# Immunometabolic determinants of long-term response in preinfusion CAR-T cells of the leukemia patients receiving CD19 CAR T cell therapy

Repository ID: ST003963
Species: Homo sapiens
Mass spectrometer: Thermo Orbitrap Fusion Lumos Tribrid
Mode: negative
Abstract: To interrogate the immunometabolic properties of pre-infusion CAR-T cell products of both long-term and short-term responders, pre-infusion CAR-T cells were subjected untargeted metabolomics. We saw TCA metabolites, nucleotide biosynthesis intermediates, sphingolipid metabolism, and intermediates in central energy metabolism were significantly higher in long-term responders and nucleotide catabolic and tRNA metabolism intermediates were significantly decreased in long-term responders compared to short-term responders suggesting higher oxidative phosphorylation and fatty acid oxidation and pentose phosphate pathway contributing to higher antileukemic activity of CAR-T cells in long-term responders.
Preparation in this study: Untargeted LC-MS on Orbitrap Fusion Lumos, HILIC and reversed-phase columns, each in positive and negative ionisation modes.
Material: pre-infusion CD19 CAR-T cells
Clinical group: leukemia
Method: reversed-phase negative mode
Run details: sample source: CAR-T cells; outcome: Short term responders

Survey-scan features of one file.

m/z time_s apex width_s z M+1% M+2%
996.8245 55 5.2e6 4 - - -
690.8807 55 5.1e6 3 1 11 -
536.8853 55 4.9e6 4 1 8 10
894.8434 55 4.5e6 4 - - -
672.8608 55 4.3e6 4 1 12 11
740.8483 55 4.0e6 4 - - -
1064.8125 55 3.8e6 4 1 23 -
962.8310 55 3.7e6 3 1 18 -
468.8976 55 3.6e6 4 1 10 9
808.8358 55 3.3e6 4 - - -
834.8430 55 3.2e6 3 1 22 -
766.8554 55 3.2e6 4 - - -
800.8491 55 2.9e6 4 1 22 -
1132.8004 55 2.8e6 4 1 20 -
732.8613 55 2.6e6 4 - - -
698.8682 55 2.5e6 4 - - -
868.8364 55 2.5e6 4 1 31 -
902.8305 55 2.5e6 4 - - -
876.8233 55 2.4e6 4 - - -
1030.8187 55 2.3e6 2 1 22 -
1098.8058 55 2.2e6 2 1 20 -
936.8242 55 2.1e6 4 - - -
970.8182 55 1.9e6 4 1 34 -
1004.8120 55 1.8e6 3 - - -
759.3697 55 1.8e6 4 - - -
725.3762 55 1.8e6 3 - - -
944.8106 55 1.8e6 4 1 25 -
1038.8058 55 1.8e6 3 1 31 -
400.9099 55 1.8e6 4 - - -
1200.7881 55 1.7e6 3 - - -
1268.7755 55 1.7e6 2 1 23 -
793.3637 55 1.6e6 4 2 127 -
895.3451 55 1.5e6 4 - - -
827.3578 55 1.5e6 4 2 55 -
1012.7990 55 1.5e6 3 1 21 -
622.8926 55 1.3e6 4 - - -
691.3821 55 1.3e6 4 - - -
861.3509 55 1.3e6 4 2 129 -
963.3323 55 1.3e6 2 - - -
1106.7937 55 1.3e6 3 - - -
929.3390 55 1.1e6 3 2 103 -
664.8739 55 1.1e6 3 1 22 -
997.3266 55 1.0e6 3 - - -
869.3387 55 1.0e6 2 2 75 -
1080.7867 55 9.9e5 3 1 24 -
1031.3202 55 9.5e5 3 - - -
1276.7627 55 9.3e5 2 - - -
835.3450 55 8.9e5 4 2 79 -
1404.7531 55 8.9e5 2 - - -
1099.3084 55 8.4e5 2 - - -
801.3507 55 8.3e5 2 2 78 -
1087.4750 55 8.2e5 2 - - -
774.8421 55 7.8e5 2 - - -
1310.7563 55 7.7e5 2 1 31 -
1065.3153 55 7.5e5 2 2 115 -
1005.3138 55 7.1e5 2 - - -
1206.1130 55 6.7e5 2 - - -
657.3883 55 6.7e5 4 - - -
1133.3025 55 6.5e5 2 2 88 -
1042.1509 55 6.1e5 2 - - -
1070.1382 55 6.0e5 3 - - -
1019.4878 55 6.0e5 2 - - -
699.3701 55 5.9e5 2 - - -
1201.2897 55 5.9e5 2 - - -
1024.8122 55 5.7e5 2 - - -
1046.7931 55 5.5e5 2 1 64 -
1235.2820 55 5.1e5 2 - - -
1228.7747 55 5.0e5 2 - - -
1114.7813 55 5.0e5 3 1 111 -
1160.7870 55 5.0e5 3 - - -
1296.7632 55 4.9e5 3 - - -
1110.1372 55 4.9e5 2 - - -
1251.7648 55 4.8e5 2 - - -
1246.1139 55 4.8e5 2 - - -
1319.4280 55 4.7e5 2 - - -
1284.7500 55 4.7e5 3 - - -
630.8836 55 4.7e5 4 - - -
1337.2646 55 4.6e5 2 - - -
1161.1231 55 4.5e5 2 - - -
264.9348 55 4.5e5 4 - - -
1269.2792 55 4.4e5 3 2 87 -
1183.4517 55 4.4e5 2 - - -
1133.1365 55 4.4e5 2 - - -
1182.7692 55 4.4e5 2 - - -
756.8218 55 4.3e5 4 - - -
1175.2832 55 4.3e5 3 2 81 -
1319.7549 55 4.3e5 3 - - -
1303.2701 55 4.2e5 3 - - -
1025.1474 55 4.1e5 3 - - -
1065.1482 55 4.1e5 3 - - -
974.1627 55 4.0e5 3 - - -
1412.7387 55 3.9e5 3 - - -
1364.7514 55 3.9e5 2 - - -
1480.7281 55 3.9e5 2 - - -
1087.8085 55 3.8e5 3 - - -
112.9858 55 2.6e7 5 1 2 1
180.9735 55 7.5e6 5 1 4 -
332.9226 55 1.2e6 5 - - -
178.2916 55 7.0e5 5 - - -
202.1119 55 7.0e5 5 - - -
620.8470 55 4.2e5 4 - - -
254.9267 56 8.1e6 2 - - -
714.8449 56 9.1e5 2 - - -
306.9196 56 7.8e6 2 - - -
164.9574 56 6.7e6 2 - - -
374.9072 56 5.4e6 2 - - -
244.8979 56 5.1e6 2 - - -
510.8820 56 4.2e6 2 - - -
578.8696 56 3.1e6 2 - - -
646.8574 56 1.6e6 2 - - -
202.0900 57 1.2e7 3 - - -
202.0644 57 7.9e6 3 - - -
202.0879 57 5.7e6 5 - - -
202.0932 57 5.7e6 2 - - -
228.9031 57 3.9e6 2 - - -
202.0963 57 3.5e6 3 - - -
234.8692 57 2.9e6 4 - - -
237.0920 57 2.7e6 5 - - -
104.9541 57 2.4e6 2 - - -
201.6823 57 2.0e6 3 - - -
302.8569 57 2.0e6 2 - - -
202.4736 57 1.9e6 3 3 57 -
220.8716 57 1.6e6 3 - - -
218.8742 57 1.6e6 3 - - -
236.8665 57 1.5e6 4 - - -
201.3516 57 1.1e6 6 - - -
222.9161 57 9.3e5 2 - - -
201.6868 57 8.9e5 9 - - -
160.9160 57 5.1e5 2 - - -
202.0994 58 3.6e6 3 - - -
278.8301 58 3.0e6 2 - - -
202.0552 58 2.8e6 5 - - -
276.8330 58 2.1e6 2 - - -
280.8271 58 1.3e6 2 - - -
201.0719 58 7.3e5 6 - - -
268.8014 58 8.5e6 3 - - -
270.7985 58 5.8e6 3 - - -
266.8044 58 5.3e6 3 - - -
410.7425 58 3.0e6 3 - - -
468.7010 58 2.6e6 3 - - -
352.7839 58 2.5e6 3 - - -
210.8424 58 2.5e6 3 - - -
470.6981 58 2.2e6 3 - - -
150.8872 58 2.1e6 4 - - -
326.7603 58 2.1e6 2 - - -
560.5916 58 2.1e6 2 - - -
502.6335 58 2.0e6 2 - - -
208.8451 58 1.9e6 3 - - -
526.6598 58 1.9e6 2 - - -
412.7396 58 1.9e6 3 - - -
528.6567 58 1.9e6 3 1 15 54
350.7869 58 1.9e6 4 - - -
444.6748 58 1.8e6 3 - - -
294.8251 58 1.7e6 4 - - -
272.7956 58 1.7e6 3 - - -
500.6363 58 1.6e6 2 - - -
328.7574 58 1.6e6 3 - - -
408.7455 58 1.6e6 3 - - -
562.5890 58 1.5e6 2 - - -
586.6155 58 1.5e6 2 - - -
295.0506 58 1.4e6 4 - - -
558.5946 58 1.4e6 2 - - -
504.6304 58 1.4e6 2 - - -
452.7065 58 1.4e6 2 - - -
442.6775 58 1.3e6 2 - - -
454.7038 58 1.2e6 2 - - -
386.7160 58 1.2e6 2 - - -
212.8398 58 1.2e6 3 - - -
384.7190 58 1.1e6 2 - - -
466.7040 58 1.1e6 2 - - -
446.6718 58 1.1e6 2 - - -
354.7810 58 1.1e6 3 - - -
584.6186 58 1.1e6 2 - - -
336.7890 58 1.0e6 2 - - -
390.7579 58 9.8e5 3 - - -
324.7632 58 9.8e5 3 - - -
644.5741 58 9.4e5 2 - - -
386.7636 58 9.4e5 3 - - -
618.5512 58 8.8e5 2 - - -
472.6954 58 8.8e5 2 - - -
564.5857 58 8.6e5 2 - - -
588.6127 58 8.4e5 2 - - -
544.6280 58 7.9e5 2 - - -
154.8813 58 7.8e5 4 - - -
702.5335 58 7.6e5 2 - - -
284.7756 58 7.6e5 3 - - -
642.5778 58 7.5e5 2 - - -
646.5715 58 7.5e5 2 - - -
576.5661 58 7.1e5 2 - - -
330.7544 58 7.0e5 2 - - -
602.5868 58 6.9e5 2 - - -
440.6806 58 6.9e5 2 - - -
338.7860 58 6.7e5 2 - - -
524.6634 58 6.7e5 2 - - -
484.6732 58 6.7e5 2 - - -
450.7103 58 6.6e5 2 - - -
620.5486 58 6.4e5 2 - - -
506.6274 58 6.4e5 2 - - -
392.7534 58 5.8e5 2 - - -
508.6695 58 5.4e5 2 - - -
